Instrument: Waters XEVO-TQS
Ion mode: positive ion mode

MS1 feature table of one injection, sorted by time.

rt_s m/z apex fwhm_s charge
686 70.923 2.0e7 524 -
686 534.587 1.9e7 18 -
686 534.651 1.8e7 11 -
686 83.220 1.6e7 28 -
686 146.942 1.5e7 71 -
686 534.716 1.5e7 11 -
686 56.897 1.4e7 21 -
686 69.194 1.4e7 63 -
686 171.213 1.4e7 12 -
686 534.780 1.4e7 8 -
686 146.686 1.3e7 6 -
686 139.065 1.3e7 14 -
686 56.833 1.2e7 18 -
686 163.400 1.1e7 11 -
687 534.523 2.2e7 21 -
687 70.859 2.0e7 511 -
687 96.925 1.6e7 25 -
687 631.519 1.4e7 9 -
687 427.024 1.3e7 22 -
687 144.765 1.3e7 15 -
687 180.179 1.3e7 17 -
687 85.269 1.3e7 30 -
687 80.722 1.2e7 15 -
687 151.041 1.2e7 19 -
688 533.819 1.6e7 9 -
688 97.053 1.5e7 36 -
688 171.085 1.5e7 13 -
688 176.849 1.4e7 7 -
688 170.893 1.4e7 14 -
688 177.169 1.4e7 25 -
688 241.078 1.4e7 22 -
688 170.957 1.3e7 13 -
688 427.472 1.3e7 17 -
688 91.226 1.3e7 19 -
688 498.862 1.2e7 15 -
689 534.459 2.1e7 22 -
689 533.883 1.8e7 19 -
689 278.602 1.6e7 94 -
689 214.823 1.5e7 13 -
689 82.900 1.3e7 16 -
689 215.399 1.3e7 10 -
690 278.666 1.7e7 432 -
690 205.409 1.7e7 47 -
690 70.603 1.5e7 17 -
690 631.199 1.5e7 64 -
690 111.079 1.3e7 9 -
690 96.861 1.3e7 13 -
690 324.001 1.2e7 5 -
690 153.154 1.2e7 10 -
691 91.097 1.3e7 32 -
691 631.327 1.3e7 27 -
692 81.171 1.5e7 46 -
692 498.798 1.4e7 43 -
692 91.033 1.3e7 10 -
692 240.950 1.1e7 7 -
693 83.092 1.6e7 30 -
693 84.821 1.5e7 58 -
693 80.978 1.5e7 88 -
693 82.964 1.4e7 44 -
693 84.757 1.4e7 9 -
693 285.005 1.3e7 25 -
693 146.750 1.3e7 9 -
693 293.073 1.2e7 8 -
693 437.332 1.2e7 9 -
693 84.693 1.2e7 9 -
694 631.391 1.3e7 16 -
694 145.149 1.2e7 9 -
694 676.206 1.2e7 7 -
695 427.024 1.5e7 9 -
695 283.788 1.3e7 9 -
695 325.153 1.3e7 9 -
695 427.536 1.2e7 9 -
696 71.180 2.1e7 519 -
696 171.021 1.5e7 22 -
696 284.685 1.5e7 13 -
697 283.981 2.0e7 413 -
697 284.877 1.6e7 13 -
697 215.271 1.6e7 154 -
697 69.130 1.6e7 51 -
697 146.878 1.5e7 63 -
697 82.772 1.4e7 50 -
697 284.941 1.3e7 13 -
697 285.133 1.3e7 45 -
697 180.947 1.2e7 12 -
698 283.852 1.7e7 60 -
698 440.790 1.7e7 47 -
698 69.002 1.5e7 43 -
698 441.622 1.4e7 15 -
698 195.292 1.3e7 8 -
699 324.065 1.4e7 8 -
699 177.233 1.4e7 19 -
699 177.105 1.3e7 25 -
699 542.334 1.3e7 8 -
699 181.203 1.3e7 6 -
699 176.913 1.2e7 8 -
699 88.664 1.2e7 14 -
699 182.100 1.2e7 8 -
700 393.281 1.4e7 20 -
700 285.069 1.3e7 75 -
700 153.154 1.2e7 7 -
701 94.684 1.5e7 70 -
701 123.055 1.4e7 23 -
701 164.169 1.3e7 17 -
701 182.164 1.2e7 15 -
702 163.977 1.6e7 12 -
702 134.774 1.6e7 18 -
702 135.031 1.6e7 24 -
702 135.095 1.6e7 22 -
702 135.223 1.5e7 25 -
702 134.967 1.5e7 9 -
702 134.710 1.3e7 7 -
702 68.682 1.2e7 14 -
703 150.144 2.3e7 21 -
703 149.568 2.1e7 14 -
703 149.696 2.0e7 21 -
703 301.526 2.0e7 14 -
703 149.632 1.9e7 15 -
703 120.493 1.7e7 6 -
703 496.044 1.5e7 6 -
703 496.173 1.5e7 108 -
703 301.589 1.5e7 8 -
703 268.484 1.5e7 7 -
703 135.159 1.4e7 25 -
703 176.977 1.3e7 27 -
703 150.913 1.3e7 17 -
703 542.270 1.2e7 5 -
704 564.103 1.8e7 12 -
704 163.400 1.8e7 18 -
704 496.236 1.6e7 118 -
704 564.487 1.6e7 9 -
704 214.887 1.4e7 35 -
704 122.863 1.3e7 6 -
704 179.282 1.3e7 18 -
704 542.142 1.3e7 11 -
705 564.231 1.7e7 14 -
705 563.974 1.7e7 10 -
705 564.615 1.6e7 8 -
705 564.551 1.6e7 9 -
705 162.504 1.6e7 12 -
705 163.464 1.5e7 11 -
705 151.233 1.2e7 14 -
706 162.568 2.2e7 21 -
706 564.167 1.7e7 12 -
706 564.295 1.7e7 12 -
706 564.423 1.5e7 14 -
706 134.838 1.5e7 23 -
706 163.913 1.3e7 11 -
706 563.846 1.3e7 5 -
706 134.646 1.1e7 13 -
707 564.359 1.8e7 10 -
707 277.513 1.6e7 80 -
707 631.455 1.4e7 15 -
707 563.910 1.3e7 7 -
707 324.449 1.3e7 8 -
707 284.877 1.2e7 8 -
708 285.197 1.5e7 53 -
708 109.094 1.4e7 15 -
708 676.078 1.3e7 12 -
709 285.325 1.4e7 22 -
709 97.246 1.2e7 9 -
709 704.504 1.2e7 7 -
710 85.269 1.5e7 21 -
710 178.898 1.4e7 44 -
710 83.156 1.3e7 22 -
710 284.749 1.3e7 15 -
710 82.900 1.2e7 9 -
711 133.301 2.0e7 539 -
711 496.429 1.6e7 53 -
711 84.757 1.3e7 16 -
711 153.090 1.2e7 5 -
712 106.212 1.7e7 13 -
712 134.902 1.6e7 25 -
712 105.956 1.5e7 19 -
712 106.276 1.5e7 18 -
712 527.865 1.5e7 28 -
712 145.085 1.4e7 29 -
712 105.891 1.4e7 21 -
712 122.991 1.3e7 14 -
712 96.925 1.3e7 9 -
712 105.827 1.3e7 10 -
712 542.078 1.2e7 20 -
712 498.733 1.1e7 6 -
713 106.084 1.6e7 18 -
713 106.020 1.6e7 16 -
713 631.263 1.5e7 110 -
713 542.398 1.4e7 21 -
713 324.001 1.4e7 66 -
713 146.750 1.4e7 7 -
713 97.118 1.3e7 35 -
713 288.399 1.3e7 7 -
713 427.280 1.3e7 11 -
714 195.164 1.5e7 63 -
714 324.065 1.4e7 21 -
714 288.079 1.3e7 5 -
714 288.207 1.2e7 9 -
714 528.761 1.2e7 9 -
714 123.183 1.2e7 15 -
715 106.148 1.5e7 14 -
715 178.834 1.4e7 46 -
715 147.134 1.4e7 36 -
715 427.088 1.3e7 35 -
715 288.143 1.3e7 6 -
715 467.169 1.3e7 18 -
716 109.222 1.4e7 27 -
716 69.258 1.2e7 14 -
716 631.455 1.2e7 7 -
717 147.198 1.4e7 40 -
717 123.119 1.3e7 11 -
717 393.217 1.3e7 33 -
717 353.135 1.2e7 19 -
717 284.941 1.2e7 9 -
718 441.622 1.2e7 17 -
718 436.948 1.2e7 20 -
719 629.918 1.8e7 455 -
719 215.015 1.5e7 163 -
719 214.951 1.5e7 44 -
719 177.105 1.4e7 17 -
719 194.779 1.2e7 28 -
719 412.810 1.2e7 5 -
719 137.016 1.2e7 8 -
719 176.785 1.1e7 7 -
720 179.282 1.5e7 36 -
720 179.090 1.4e7 159 -
720 214.823 1.4e7 62 -
720 427.408 1.3e7 5 -
720 542.270 1.3e7 10 -
720 427.024 1.2e7 6 -
720 82.836 1.2e7 8 -
721 81.042 1.6e7 88 -
721 81.107 1.5e7 102 -
721 118.252 1.4e7 41 -
721 285.005 1.4e7 11 -
721 83.092 1.4e7 22 -
721 96.861 1.3e7 10 -
721 83.028 1.2e7 16 -
721 82.772 1.2e7 7 -
721 542.142 1.2e7 7 -
722 70.795 1.9e7 479 -
722 71.308 1.6e7 29 -
722 95.324 1.6e7 24 -
722 177.169 1.4e7 26 -
722 393.089 1.4e7 11 -
722 497.901 1.3e7 8 -
722 68.682 1.3e7 12 -
722 68.618 1.2e7 17 -
723 496.108 1.5e7 76 -
723 440.790 1.3e7 14 -
723 82.900 1.3e7 6 -
723 484.520 1.1e7 7 -
724 147.006 1.3e7 33 -
724 146.750 1.2e7 5 -
724 122.863 1.1e7 7 -
724 393.153 1.1e7 16 -
725 195.035 1.6e7 85 -
725 676.078 1.4e7 16 -
725 676.142 1.3e7 43 -
725 179.346 1.2e7 20 -
726 675.822 2.2e7 520 -
726 675.950 1.8e7 435 -
726 94.748 1.7e7 182 -
726 136.439 1.6e7 20 -
726 84.693 1.5e7 8 -
726 123.119 1.5e7 39 -
726 194.843 1.4e7 41 -
726 631.519 1.4e7 12 -
726 145.021 1.4e7 43 -
726 123.247 1.2e7 10 -
726 528.761 1.2e7 15 -
727 195.228 1.8e7 118 -
727 427.152 1.3e7 13 -
727 57.090 1.3e7 8 -
727 284.813 1.2e7 21 -
728 496.365 1.6e7 90 -
728 498.029 1.5e7 45 -
728 496.044 1.5e7 20 -
728 495.980 1.3e7 30 -
728 109.030 1.2e7 11 -
728 229.231 1.1e7 8 -
729 227.182 1.6e7 17 -
729 57.154 1.6e7 12 -
729 195.356 1.4e7 62 -
729 134.902 1.4e7 7 -
729 750.599 1.2e7 5 -
729 181.972 1.1e7 14 -
730 630.943 1.7e7 498 -
730 194.971 1.5e7 59 -
730 56.961 1.4e7 46 -
730 227.118 1.4e7 10 -
730 117.803 1.3e7 34 -
730 117.739 1.2e7 13 -
730 123.183 1.1e7 8 -
731 278.858 2.2e7 592 -
731 120.621 1.8e7 17 -
731 84.821 1.6e7 54 -
731 57.218 1.4e7 18 -
731 361.074 1.4e7 10 -
732 176.913 1.4e7 51 -
732 323.937 1.3e7 6 -
732 182.164 1.3e7 18 -
732 227.246 1.2e7 14 -
732 542.014 1.2e7 12 -
732 361.331 1.2e7 7 -
732 361.266 1.2e7 7 -
732 226.798 1.2e7 13 -
733 226.990 1.5e7 20 -
733 631.455 1.4e7 12 -
733 226.926 1.3e7 17 -
733 496.557 1.3e7 19 -
733 542.078 1.2e7 18 -
734 227.054 1.4e7 15 -
734 146.942 1.3e7 19 -
734 393.025 1.2e7 11 -
734 227.310 1.2e7 11 -
735 437.332 1.6e7 65 -
735 496.493 1.5e7 35 -
735 436.884 1.4e7 30 -
735 89.304 1.4e7 16 -
735 427.408 1.3e7 9 -
735 144.701 1.3e7 25 -
735 80.658 1.3e7 17 -
735 82.772 1.1e7 8 -
736 440.854 1.6e7 71 -
736 195.292 1.6e7 59 -
736 179.154 1.5e7 95 -
736 80.722 1.4e7 35 -
736 80.914 1.4e7 64 -
736 279.498 1.3e7 14 -
736 80.786 1.3e7 34 -
736 83.220 1.2e7 8 -
737 177.041 1.4e7 30 -
737 178.770 1.3e7 18 -
737 121.390 1.3e7 14 -
737 83.156 1.2e7 9 -
738 117.867 1.5e7 26 -
738 122.991 1.3e7 16 -
738 122.799 1.2e7 14 -
738 123.183 1.2e7 19 -
738 123.055 1.2e7 22 -
738 146.686 1.2e7 17 -
738 704.247 1.1e7 24 -
738 122.863 1.1e7 14 -
739 279.306 2.1e7 592 -
739 279.370 2.1e7 584 -
739 496.301 1.6e7 215 -
739 324.449 1.4e7 30 -
739 178.962 1.4e7 72 -
739 146.878 1.3e7 19 -
739 136.952 1.2e7 13 -
739 153.026 1.1e7 18 -
740 57.090 1.5e7 26 -
740 413.386 1.4e7 26 -
740 277.513 1.4e7 4 -
740 176.849 1.3e7 10 -
740 285.389 1.3e7 7 -
740 57.218 1.2e7 13 -
741 284.493 2.0e7 396 -
741 631.071 1.7e7 437 -
741 70.603 1.6e7 46 -
741 56.897 1.5e7 54 -
741 57.025 1.5e7 37 -
741 214.759 1.4e7 44 -
741 144.829 1.3e7 22 -
741 145.085 1.3e7 10 -
741 704.375 1.3e7 30 -
741 69.258 1.2e7 25 -
742 177.105 1.5e7 24 -
742 68.746 1.4e7 53 -
742 96.797 1.4e7 12 -
742 97.053 1.3e7 57 -
742 144.893 1.3e7 14 -
742 82.964 1.3e7 46 -
742 527.865 1.3e7 18 -
742 542.590 1.3e7 23 -
742 165.193 1.2e7 8 -
743 195.099 1.6e7 113 -
743 496.044 1.4e7 8 -
743 145.149 1.3e7 39 -
743 214.887 1.3e7 29 -
743 182.164 1.2e7 6 -
744 89.304 1.3e7 51 -
744 146.814 1.3e7 10 -
744 83.028 1.2e7 21 -
744 323.937 1.2e7 4 -
744 392.961 1.1e7 12 -
745 437.140 1.6e7 65 -
745 285.005 1.5e7 36 -
745 353.135 1.2e7 12 -
746 69.066 1.6e7 78 -
746 437.460 1.6e7 70 -
746 214.951 1.6e7 24 -
746 437.204 1.6e7 69 -
746 194.907 1.5e7 41 -
746 83.156 1.4e7 8 -
746 123.247 1.3e7 14 -
746 393.153 1.2e7 18 -
746 285.069 1.2e7 18 -
747 427.280 1.4e7 42 -
747 68.618 1.4e7 20 -
747 97.246 1.3e7 23 -
747 123.055 1.3e7 19 -
